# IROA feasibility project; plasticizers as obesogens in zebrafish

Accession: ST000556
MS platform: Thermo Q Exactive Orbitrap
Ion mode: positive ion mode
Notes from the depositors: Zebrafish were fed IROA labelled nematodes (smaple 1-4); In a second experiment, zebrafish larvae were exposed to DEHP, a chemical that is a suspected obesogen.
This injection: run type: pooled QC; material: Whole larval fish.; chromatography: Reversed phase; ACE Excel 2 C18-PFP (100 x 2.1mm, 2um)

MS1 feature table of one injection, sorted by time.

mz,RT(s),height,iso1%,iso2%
82.022,518,1.5e5,-,-
91.524,518,1.0e5,-,-
267.156,519,4.3e4,-,-
363.237,520,6.6e4,24,-
168.109,520,3.7e4,21,-
195.968,520,3.4e4,-,-
102.005,520,5.9e4,-,-
73.532,520,5.7e4,-,-
144.031,520,5.5e4,-,-
167.055,520,2.9e5,-,-
190.071,520,2.2e5,-,-
83.517,520,6.3e4,-,-
271.115,520,4.9e4,-,-
177.040,520,4.9e4,-,-
90.548,521,9.0e4,-,-
70.514,521,4.2e4,-,-
73.532,521,6.5e4,-,-
109.022,522,9.6e4,-,-
91.504,522,3.9e4,-,-
146.096,522,3.3e4,-,-
90.505,523,7.6e4,-,-
102.007,523,7.6e4,-,-
73.532,523,6.5e4,-,-
189.065,523,1.5e5,-,-
139.052,523,7.0e4,-,-
169.998,523,3.3e4,-,-
77.999,524,5.3e4,-,-
363.237,524,2.0e5,21,-
83.037,524,6.2e4,-,-
119.013,524,5.8e4,-,-
221.609,524,5.1e4,30,-
218.984,524,4.9e4,-,-
181.099,524,9.2e4,25,-
70.514,524,4.6e4,-,-
385.219,524,3.4e4,-,-
201.096,524,4.7e4,-,-
169.086,524,3.8e4,-,-
82.022,525,1.7e5,-,-
83.037,525,5.1e4,-,-
212.118,525,4.8e4,-,-
